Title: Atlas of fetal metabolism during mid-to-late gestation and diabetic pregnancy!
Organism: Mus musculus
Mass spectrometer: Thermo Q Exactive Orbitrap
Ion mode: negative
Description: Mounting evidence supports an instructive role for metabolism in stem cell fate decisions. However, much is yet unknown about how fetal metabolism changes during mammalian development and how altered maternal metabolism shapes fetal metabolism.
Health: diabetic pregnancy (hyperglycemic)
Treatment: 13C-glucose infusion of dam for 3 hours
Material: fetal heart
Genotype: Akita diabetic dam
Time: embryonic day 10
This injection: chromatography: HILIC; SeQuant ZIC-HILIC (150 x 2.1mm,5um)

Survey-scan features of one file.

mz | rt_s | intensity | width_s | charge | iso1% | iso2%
162.0220 | 266 | 1.7e5 | 28 | - | - | -
154.0247 | 266 | 9.4e4 | 31 | - | - | -
210.0435 | 266 | 6.5e4 | 25 | - | - | -
193.0499 | 266 | 5.7e4 | 41 | - | - | -
174.0763 | 266 | 5.5e4 | 28 | - | - | -
159.0289 | 266 | 4.7e4 | 38 | - | - | -
126.0297 | 266 | 4.4e4 | 28 | - | - | -
184.9339 | 266 | 4.4e4 | 61 | - | - | -
115.0195 | 266 | 3.3e4 | 38 | - | - | -
105.9348 | 266 | 3.0e4 | 208 | - | - | -
192.9973 | 266 | 2.9e4 | 22 | - | - | -
175.0240 | 266 | 2.7e4 | 28 | - | - | -
239.0922 | 266 | 2.6e4 | 22 | - | - | -
254.1032 | 266 | 2.5e4 | 73 | - | - | -
291.9960 | 266 | 2.3e4 | 16 | - | - | -
110.0347 | 266 | 2.1e4 | 38 | - | - | -
255.1237 | 266 | 1.9e4 | 41 | - | - | -
235.1208 | 266 | 1.9e4 | 54 | - | - | -
133.0303 | 266 | 1.8e4 | 28 | - | - | -
100.0213 | 266 | 1.7e4 | 173 | - | - | -
169.0245 | 266 | 1.5e4 | 19 | - | - | -
172.9570 | 269 | 2.4e5 | 114 | - | - | -
288.9859 | 269 | 1.7e5 | 28 | - | - | -
226.0828 | 269 | 1.4e5 | 31 | - | - | -
270.9755 | 269 | 9.2e4 | 25 | - | - | -
171.0038 | 269 | 8.6e4 | 41 | - | - | -
92.0093 | 269 | 8.3e4 | 22 | - | - | -
223.0388 | 269 | 8.1e4 | 25 | - | - | -
92.0563 | 269 | 7.8e4 | 22 | - | - | -
135.0302 | 269 | 7.1e4 | 57 | - | - | -
130.0698 | 269 | 6.9e4 | 41 | - | - | -
130.1251 | 269 | 4.8e4 | 28 | - | - | -
166.0608 | 269 | 4.2e4 | 25 | - | - | -
448.1756 | 269 | 3.7e4 | 63 | - | - | -
343.0629 | 269 | 3.4e4 | 37 | - | - | -
227.0921 | 269 | 3.2e4 | 101 | - | - | -
185.0269 | 269 | 3.2e4 | 144 | - | - | -
92.0209 | 269 | 2.9e4 | 31 | - | - | -
286.0907 | 269 | 2.8e4 | 22 | - | - | -
224.0825 | 269 | 2.6e4 | 217 | - | - | -
269.9789 | 269 | 2.5e4 | 22 | - | - | -
166.1103 | 269 | 2.3e4 | 64 | - | - | -
174.9538 | 269 | 1.6e4 | 19 | - | - | -
204.0870 | 272 | 1.4e5 | 38 | - | - | -
268.9460 | 272 | 1.1e5 | 15 | - | - | -
207.0767 | 272 | 9.2e4 | 22 | - | - | -
348.0908 | 272 | 7.9e4 | 25 | - | - | -
243.1234 | 272 | 7.6e4 | 38 | - | - | -
163.0602 | 272 | 7.3e4 | 114 | - | - | -
137.0264 | 272 | 6.7e4 | 195 | - | - | -
92.0417 | 272 | 6.3e4 | 31 | - | - | -
172.0606 | 272 | 6.0e4 | 50 | - | - | -
304.0524 | 272 | 4.9e4 | 19 | - | - | -
381.2028 | 272 | 4.8e4 | 117 | - | - | -
197.0198 | 272 | 4.7e4 | 111 | - | - | -
170.1006 | 272 | 4.6e4 | 38 | - | - | -
226.1080 | 272 | 4.3e4 | 137 | - | - | -
193.0710 | 272 | 3.9e4 | 28 | - | - | -
306.0679 | 272 | 2.9e4 | 22 | - | - | -
310.1295 | 272 | 2.6e4 | 69 | - | - | -
409.1136 | 272 | 2.5e4 | 28 | - | - | -
181.0167 | 272 | 2.4e4 | 15 | - | - | -
245.1027 | 272 | 2.0e4 | 25 | - | - | -
219.0769 | 272 | 2.0e4 | 25 | - | - | -
563.1865 | 272 | 1.9e4 | 22 | - | - | -
183.1017 | 272 | 1.6e4 | 35 | - | - | -
161.0445 | 275 | 2.3e5 | 34 | - | - | -
116.0341 | 275 | 1.7e5 | 60 | - | - | -
158.1176 | 275 | 1.6e5 | 38 | 1 | 12 | -
103.0137 | 275 | 1.3e5 | 28 | - | - | -
270.1018 | 275 | 1.2e5 | 25 | - | - | -
144.9744 | 275 | 7.5e4 | 64 | - | - | -
223.0103 | 275 | 6.9e4 | 25 | - | - | -
302.0002 | 275 | 5.5e4 | 12 | - | - | -
79.9557 | 275 | 5.3e4 | 112 | - | - | -
122.0712 | 275 | 3.6e4 | 19 | - | - | -
257.0890 | 275 | 3.4e4 | 28 | - | - | -
142.9950 | 275 | 3.3e4 | 31 | - | - | -
182.9800 | 275 | 3.1e4 | 104 | - | - | -
167.0528 | 275 | 2.8e4 | 124 | - | - | -
134.9720 | 275 | 2.7e4 | 19 | - | - | -
325.9671 | 275 | 2.5e4 | 19 | - | - | -
241.1078 | 275 | 2.5e4 | 98 | - | - | -
131.0832 | 275 | 2.4e4 | 28 | - | - | -
224.0921 | 275 | 2.3e4 | 41 | - | - | -
230.1142 | 275 | 2.0e4 | 19 | - | - | -
485.2073 | 275 | 1.7e4 | 19 | - | - | -
89.0456 | 278 | 3.5e5 | 19 | - | - | -
89.0341 | 278 | 2.9e5 | 35 | - | - | -
160.0969 | 278 | 1.9e5 | 34 | - | - | -
264.1088 | 278 | 1.4e5 | 34 | - | - | -
237.0914 | 278 | 1.0e5 | 54 | - | - | -
231.1233 | 278 | 3.3e4 | 54 | - | - | -
150.0162 | 278 | 3.2e4 | 35 | - | - | -
308.0730 | 278 | 2.3e4 | 22 | - | - | -
339.1226 | 278 | 2.2e4 | 35 | - | - | -
160.9484 | 278 | 2.1e4 | 145 | - | - | -
249.1494 | 278 | 2.0e4 | 214 | - | - | -
141.0182 | 278 | 1.6e4 | 51 | - | - | -
202.1078 | 282 | 2.8e5 | 48 | - | - | -
119.0338 | 282 | 2.2e5 | 57 | - | - | -
281.0988 | 282 | 1.3e5 | 13 | - | - | -
156.9880 | 282 | 8.1e4 | 22 | - | - | -
130.1037 | 282 | 5.1e4 | 31 | - | - | -
306.0580 | 282 | 5.0e4 | 25 | - | - | -
184.0972 | 282 | 4.0e4 | 34 | - | - | -
91.0208 | 282 | 3.5e4 | 132 | - | - | -
132.0904 | 282 | 2.8e4 | 38 | - | - | -
130.0659 | 282 | 2.2e4 | 25 | - | - | -
130.1060 | 282 | 2.1e4 | 16 | - | - | -
184.9265 | 282 | 1.5e4 | 51 | - | - | -
182.9913 | 285 | 1.5e5 | 63 | - | - | -
182.8974 | 285 | 1.1e5 | 16 | - | - | -
302.0354 | 285 | 5.8e4 | 16 | - | - | -
130.0466 | 285 | 5.1e4 | 22 | - | - | -
184.9889 | 285 | 4.8e4 | 50 | - | - | -
184.8931 | 285 | 3.6e4 | 48 | - | - | -
220.1186 | 285 | 3.4e4 | 38 | - | - | -
179.9578 | 285 | 3.0e4 | 19 | - | - | -
196.0721 | 285 | 2.5e4 | 31 | - | - | -
128.0501 | 285 | 2.2e4 | 29 | - | - | -
287.1036 | 285 | 1.8e4 | 28 | - | - | -
449.1777 | 285 | 1.7e4 | 13 | - | - | -
127.0137 | 285 | 1.7e4 | 26 | - | - | -
283.0884 | 285 | 1.6e4 | 16 | - | - | -
328.0995 | 288 | 1.8e5 | 16 | - | - | -
280.0785 | 288 | 1.7e5 | 22 | 1 | 14 | -
176.0556 | 288 | 1.3e5 | 32 | - | - | -
209.9485 | 288 | 8.1e4 | 19 | - | - | -
300.1199 | 288 | 6.7e4 | 32 | - | - | -
220.0924 | 288 | 6.3e4 | 31 | - | - | -
236.9795 | 288 | 5.8e4 | 22 | - | - | -
162.9390 | 288 | 5.1e4 | 22 | - | - | -
205.0823 | 288 | 4.5e4 | 19 | - | - | -
265.1040 | 288 | 4.4e4 | 19 | - | - | -
320.0846 | 288 | 4.3e4 | 22 | - | - | -
161.0922 | 288 | 4.1e4 | 16 | - | - | -
350.0814 | 288 | 4.0e4 | 16 | - | - | -
148.9691 | 288 | 3.3e4 | 19 | - | - | -
124.9828 | 288 | 3.0e4 | 19 | - | - | -
275.0717 | 288 | 2.4e4 | 29 | - | - | -
146.9846 | 288 | 2.2e4 | 22 | - | - | -
186.9575 | 288 | 2.0e4 | 19 | - | - | -
128.0183 | 288 | 1.9e4 | 29 | - | - | -
411.1270 | 288 | 1.7e4 | 22 | - | - | -
128.0706 | 288 | 1.5e4 | 29 | - | - | -
179.0664 | 291 | 1.4e5 | 22 | - | - | -
339.9270 | 291 | 1.1e5 | 29 | 1 | 17 | 12
136.0063 | 291 | 9.0e4 | 32 | - | - | -
123.9876 | 291 | 7.1e4 | 26 | - | - | -
357.9377 | 291 | 4.8e4 | 32 | - | - | -
372.1256 | 291 | 4.1e4 | 19 | - | - | -
533.2281 | 291 | 4.0e4 | 42 | - | - | -
444.1984 | 291 | 3.8e4 | 39 | - | - | -
231.9432 | 291 | 3.8e4 | 19 | - | - | -
358.0536 | 291 | 3.7e4 | 29 | - | - | -
226.0674 | 291 | 3.3e4 | 32 | - | - | -
338.9305 | 291 | 2.9e4 | 26 | - | - | -
225.9261 | 291 | 2.8e4 | 16 | - | - | -
329.0850 | 291 | 2.1e4 | 22 | - | - | -
281.0626 | 291 | 1.7e4 | 13 | - | - | -
134.0811 | 291 | 1.6e4 | 26 | - | - | -
180.0293 | 291 | 1.6e4 | 22 | - | - | -
94.9825 | 291 | 1.6e4 | 23 | - | - | -
182.9556 | 294 | 1.1e5 | 76 | - | - | -
151.0250 | 294 | 7.4e4 | 29 | - | - | -
100.0517 | 294 | 5.2e4 | 39 | - | - | -
250.0678 | 294 | 4.6e4 | 23 | - | - | -
296.0733 | 294 | 4.4e4 | 29 | - | - | -
231.0983 | 294 | 3.1e4 | 29 | - | - | -
166.0607 | 294 | 2.5e4 | 19 | - | - | -
146.9449 | 294 | 2.5e4 | 22 | - | - | -
309.1303 | 294 | 2.1e4 | 19 | - | - | -
394.1076 | 294 | 2.0e4 | 16 | - | - | -
121.0327 | 294 | 2.0e4 | 52 | - | - | -
417.9044 | 294 | 1.9e4 | 19 | - | - | -
146.9603 | 294 | 1.9e4 | 16 | - | - | -
311.1096 | 294 | 1.8e4 | 19 | - | - | -
279.9605 | 294 | 1.7e4 | 26 | - | - | -
201.1125 | 297 | 3.0e5 | 45 | 1 | 10 | 11
131.0087 | 297 | 2.2e5 | 32 | - | - | -
267.0734 | 297 | 9.6e4 | 36 | 1 | 16 | -
101.9796 | 297 | 6.0e4 | 39 | - | - | -
239.0520 | 297 | 2.5e4 | 29 | - | - | -
290.1245 | 297 | 1.9e4 | 32 | - | - | -
175.0102 | 297 | 1.6e4 | 13 | - | - | -
211.1082 | 297 | 1.5e4 | 39 | - | - | -
187.0716 | 301 | 1.6e5 | 29 | - | - | -
251.0317 | 301 | 8.4e4 | 42 | - | - | -
215.9868 | 301 | 6.0e4 | 29 | - | - | -
489.2020 | 301 | 3.7e4 | 42 | - | - | -
207.0253 | 301 | 3.6e4 | 19 | - | - | -
476.1705 | 301 | 2.6e4 | 57 | - | - | -
163.0141 | 301 | 2.5e4 | 48 | - | - | -
165.0294 | 301 | 2.4e4 | 39 | - | - | -
283.1331 | 301 | 2.3e4 | 29 | - | - | -
136.0141 | 301 | 2.1e4 | 23 | - | - | -
187.0839 | 301 | 2.0e4 | 29 | - | - | -
240.0874 | 301 | 1.8e4 | 39 | - | - | -
418.1828 | 301 | 1.6e4 | 23 | - | - | -
330.0690 | 301 | 1.3e4 | 19 | - | - | -
126.0185 | 304 | 2.3e5 | 32 | 1 | 6 | -
390.1340 | 304 | 9.2e4 | 39 | 1 | 20 | -
274.0807 | 304 | 6.3e4 | 48 | - | - | -
223.9920 | 304 | 4.9e4 | 26 | - | - | -
253.0498 | 304 | 3.5e4 | 35 | - | - | -
418.1288 | 304 | 3.4e4 | 32 | - | - | -
317.1003 | 304 | 3.1e4 | 32 | - | - | -
328.9750 | 304 | 2.6e4 | 32 | - | - | -
343.8984 | 304 | 2.1e4 | 29 | - | - | -
265.0501 | 304 | 2.0e4 | 23 | - | - | -
121.0238 | 304 | 2.0e4 | 45 | - | - | -
88.0028 | 304 | 1.2e4 | 19 | - | - | -
132.1019 | 304 | 1.2e4 | 16 | - | - | -
95.0238 | 307 | 2.0e5 | 32 | - | - | -
182.9351 | 307 | 1.4e5 | 39 | - | - | -
209.0409 | 307 | 1.1e5 | 26 | - | - | -
266.0629 | 307 | 8.4e4 | 26 | - | - | -
288.0598 | 307 | 4.9e4 | 23 | - | - | -
108.0112 | 307 | 4.3e4 | 32 | - | - | -
236.9529 | 307 | 4.1e4 | 42 | - | - | -
185.0278 | 307 | 3.3e4 | 29 | - | - | -
229.0074 | 307 | 3.2e4 | 23 | - | - | -
471.1915 | 307 | 3.0e4 | 39 | - | - | -
320.1613 | 307 | 2.9e4 | 20 | - | - | -
180.0018 | 307 | 2.7e4 | 19 | - | - | -
222.0265 | 307 | 2.5e4 | 39 | - | - | -
185.0923 | 307 | 1.6e4 | 23 | - | - | -
148.0609 | 307 | 1.3e4 | 29 | - | - | -
250.1083 | 307 | 1.1e4 | 19 | - | - | -
231.0231 | 311 | 9.2e4 | 23 | - | - | -
313.9309 | 311 | 5.7e4 | 45 | - | - | -
156.0039 | 311 | 4.3e4 | 23 | - | - | -
136.0393 | 311 | 3.5e4 | 36 | - | - | -
168.0269 | 311 | 3.5e4 | 23 | - | - | -
233.0210 | 311 | 2.4e4 | 16 | - | - | -
249.0896 | 311 | 2.3e4 | 26 | - | - | -
324.0683 | 311 | 2.2e4 | 16 | - | - | -
198.0038 | 311 | 1.9e4 | 77 | - | - | -
176.0013 | 311 | 1.9e4 | 23 | - | - | -
100.0392 | 311 | 1.8e4 | 61 | - | - | -
304.9750 | 311 | 1.6e4 | 26 | - | - | -
160.9959 | 311 | 1.5e4 | 13 | - | - | -
327.9968 | 311 | 1.4e4 | 13 | - | - | -
321.0584 | 311 | 1.1e4 | 13 | - | - | -
203.0667 | 314 | 1.4e5 | 29 | 1 | 11 | -
189.0397 | 314 | 9.1e4 | 26 | - | - | -
283.0782 | 314 | 8.2e4 | 26 | - | - | -
225.0641 | 314 | 7.1e4 | 26 | - | - | -
254.0151 | 314 | 6.2e4 | 23 | - | - | -
199.0716 | 314 | 5.5e4 | 29 | - | - | -
74.0235 | 314 | 4.7e4 | 35 | - | - | -
414.1703 | 314 | 4.5e4 | 26 | - | - | -
179.0205 | 314 | 4.2e4 | 36 | - | - | -
195.0438 | 314 | 3.5e4 | 32 | - | - | -
285.0937 | 314 | 2.9e4 | 16 | - | - | -
357.1336 | 314 | 2.4e4 | 26 | - | - | -
104.0341 | 314 | 1.8e4 | 20 | - | - | -
146.0389 | 314 | 1.7e4 | 16 | - | - | -
171.0151 | 314 | 1.7e4 | 16 | - | - | -
188.9049 | 314 | 1.7e4 | 16 | - | - | -
193.5551 | 314 | 1.7e4 | 19 | - | - | -
274.5828 | 314 | 1.7e4 | 23 | - | - | -
175.0240 | 314 | 1.4e4 | 26 | - | - | -
146.0402 | 314 | 1.3e4 | 16 | - | - | -
337.0442 | 317 | 1.6e5 | 36 | 1 | 17 | -
182.9557 | 317 | 1.2e5 | 64 | - | - | -
239.9871 | 317 | 1.1e5 | 19 | - | - | -
192.0328 | 317 | 7.3e4 | 36 | - | - | -
155.0339 | 317 | 4.5e4 | 32 | - | - | -
320.0107 | 317 | 4.3e4 | 23 | - | - | -
312.9800 | 317 | 3.5e4 | 29 | - | - | -
317.9952 | 317 | 2.4e4 | 26 | - | - | -
182.0119 | 317 | 2.0e4 | 32 | - | - | -
162.0186 | 317 | 1.8e4 | 42 | - | - | -
182.0562 | 317 | 1.7e4 | 32 | - | - | -
130.0134 | 317 | 1.7e4 | 45 | - | - | -
154.0499 | 317 | 1.6e4 | 26 | - | - | -
237.0548 | 317 | 1.6e4 | 49 | - | - | -
209.0232 | 317 | 1.4e4 | 13 | - | - | -
109.0396 | 317 | 1.3e4 | 26 | - | - | -
284.0152 | 320 | 1.2e5 | 22 | - | - | -
182.9898 | 320 | 1.2e5 | 29 | - | - | -
102.0185 | 320 | 7.7e4 | 36 | - | - | -
155.0451 | 320 | 6.8e4 | 36 | - | - | -
199.0969 | 320 | 5.4e4 | 42 | - | - | -
224.0595 | 320 | 5.3e4 | 29 | - | - | -
184.9871 | 320 | 4.4e4 | 35 | - | - | -
298.9564 | 320 | 4.1e4 | 22 | - | - | -
404.1672 | 320 | 3.5e4 | 45 | - | - | -
184.9535 | 320 | 2.9e4 | 119 | - | - | -
368.0725 | 320 | 2.5e4 | 19 | - | - | -
262.0141 | 320 | 2.4e4 | 26 | - | - | -
171.0290 | 320 | 2.4e4 | 64 | - | - | -
185.0210 | 320 | 2.3e4 | 23 | - | - | -
183.0405 | 320 | 2.2e4 | 32 | - | - | -
425.1071 | 320 | 2.2e4 | 39 | - | - | -
549.1690 | 320 | 2.1e4 | 26 | - | - | -
143.0114 | 320 | 2.0e4 | 45 | - | - | -
176.9910 | 320 | 1.9e4 | 22 | - | - | -
261.0727 | 320 | 1.8e4 | 13 | - | - | -
85.0031 | 320 | 1.8e4 | 55 | - | - | -
184.9948 | 320 | 1.2e4 | 26 | - | - | -
388.1183 | 324 | 1.7e5 | 33 | 1 | 17 | -
137.0345 | 324 | 1.7e5 | 32 | - | - | -
199.0669 | 324 | 1.4e5 | 19 | - | - | -
199.0045 | 324 | 1.1e5 | 16 | - | - | -
344.0749 | 324 | 8.3e4 | 19 | - | - | -
198.9615 | 324 | 8.3e4 | 26 | - | - | -
346.0905 | 324 | 4.9e4 | 19 | - | - | -
193.0348 | 324 | 4.0e4 | 74 | - | - | -
170.0200 | 324 | 3.4e4 | 29 | - | - | -
182.9433 | 324 | 2.4e4 | 29 | - | - | -
182.0201 | 324 | 2.3e4 | 90 | - | - | -
199.0219 | 324 | 2.3e4 | 23 | - | - | -
126.9861 | 324 | 2.0e4 | 19 | - | - | -
231.0871 | 324 | 1.7e4 | 49 | - | - | -
261.1495 | 324 | 1.5e4 | 58 | - | - | -
118.9030 | 324 | 1.4e4 | 61 | - | - | -
421.0645 | 327 | 2.8e5 | 26 | 1 | 10 | -
303.0113 | 327 | 2.7e5 | 29 | - | - | -
380.9885 | 327 | 1.6e5 | 36 | 1 | 14 | -
450.9800 | 327 | 1.4e5 | 35 | 1 | 18 | -
259.1298 | 327 | 9.6e4 | 64 | - | - | -
434.1598 | 327 | 9.5e4 | 32 | 1 | 23 | -
265.0095 | 327 | 8.5e4 | 32 | - | - | -
261.0120 | 327 | 7.6e4 | 32 | - | - | -
302.0149 | 327 | 6.3e4 | 32 | - | - | -
164.0919 | 327 | 6.0e4 | 26 | - | - | -
80.9730 | 327 | 5.6e4 | 29 | - | - | -
217.1076 | 327 | 5.6e4 | 39 | - | - | -
403.1120 | 327 | 5.4e4 | 16 | - | - | -
229.1077 | 327 | 5.0e4 | 45 | - | - | -
199.0746 | 327 | 4.9e4 | 29 | - | - | -
236.9932 | 327 | 4.8e4 | 29 | - | - | -
377.0367 | 327 | 4.1e4 | 22 | - | - | -
278.0703 | 327 | 3.6e4 | 29 | - | - | -
477.0598 | 327 | 3.4e4 | 13 | - | - | -
437.0394 | 327 | 2.9e4 | 19 | - | - | -
215.0667 | 327 | 2.9e4 | 36 | - | - | -
229.0476 | 327 | 2.7e4 | 36 | - | - | -
389.0850 | 327 | 2.6e4 | 19 | - | - | -
158.0450 | 327 | 2.5e4 | 32 | - | - | -
271.0647 | 327 | 2.5e4 | 29 | - | - | -
537.0882 | 327 | 2.4e4 | 13 | - | - | -
78.9573 | 327 | 2.4e4 | 29 | - | - | -
166.0217 | 327 | 2.4e4 | 141 | - | - | -
305.0018 | 327 | 2.2e4 | 23 | - | - | -
93.0333 | 327 | 2.2e4 | 132 | - | - | -
643.0916 | 327 | 1.9e4 | 16 | - | - | -
277.0148 | 327 | 1.7e4 | 26 | - | - | -
94.9547 | 327 | 1.5e4 | 32 | - | - | -
224.0923 | 327 | 1.3e4 | 29 | - | - | -
410.1253 | 330 | 3.1e5 | 32 | 1 | 16 | -
75.0075 | 330 | 2.6e5 | 39 | - | - | -
187.0604 | 330 | 1.9e5 | 32 | 1 | 11 | -
146.0811 | 330 | 7.9e4 | 32 | - | - | -
407.0681 | 330 | 7.2e4 | 22 | - | - | -
225.0336 | 330 | 6.6e4 | 29 | - | - | -
337.0804 | 330 | 5.9e4 | 22 | - | - | -
621.1100 | 330 | 4.2e4 | 19 | - | - | -
503.0560 | 330 | 3.9e4 | 19 | - | - | -
610.1700 | 330 | 3.7e4 | 19 | - | - | -
633.1756 | 330 | 3.6e4 | 123 | - | - | -
254.9950 | 330 | 3.5e4 | 29 | - | - | -
429.0499 | 330 | 3.3e4 | 23 | - | - | -
632.1501 | 330 | 3.3e4 | 19 | - | - | -
133.0172 | 330 | 2.9e4 | 100 | - | - | -
432.1071 | 330 | 2.6e4 | 23 | - | - | -
422.1435 | 330 | 2.5e4 | 26 | - | - | -
167.0529 | 330 | 2.4e4 | 84 | - | - | -
355.0551 | 330 | 2.2e4 | 32 | - | - | -
297.0146 | 330 | 2.0e4 | 26 | - | - | -
406.0720 | 330 | 2.0e4 | 13 | - | - | -
393.1172 | 330 | 1.9e4 | 16 | - | - | -
239.0174 | 330 | 1.8e4 | 19 | - | - | -
402.9705 | 330 | 1.7e4 | 29 | - | - | -
204.0516 | 330 | 1.5e4 | 49 | - | - | -
306.0580 | 330 | 1.5e4 | 23 | - | - | -
391.0647 | 333 | 1.8e5 | 19 | 1 | 13 | -
293.1143 | 333 | 6.6e4 | 32 | - | - | -
242.0781 | 333 | 5.2e4 | 32 | - | - | -
157.0245 | 333 | 5.1e4 | 42 | - | - | -
199.0520 | 333 | 2.9e4 | 29 | - | - | -
458.9660 | 333 | 2.9e4 | 26 | - | - | -
324.9932 | 333 | 2.8e4 | 32 | - | - | -
199.0184 | 333 | 2.8e4 | 32 | - | - | -
111.0076 | 333 | 1.8e4 | 42 | - | - | -
105.0545 | 333 | 1.6e4 | 110 | - | - | -
510.9586 | 333 | 1.4e4 | 16 | - | - | -
243.0620 | 337 | 2.7e5 | 32 | 1 | 12 | -
294.9933 | 337 | 2.3e5 | 35 | - | - | -
443.1070 | 337 | 1.4e5 | 23 | 1 | 18 | -
96.9762 | 337 | 8.7e4 | 236 | - | - | -
420.1274 | 337 | 8.2e4 | 29 | - | - | -
388.0813 | 337 | 7.5e4 | 32 | - | - | -
199.0447 | 337 | 6.2e4 | 39 | - | - | -
443.0464 | 337 | 5.6e4 | 29 | - | - | -
199.0494 | 337 | 4.8e4 | 32 | - | - | -
379.9922 | 337 | 4.6e4 | 29 | - | - | -
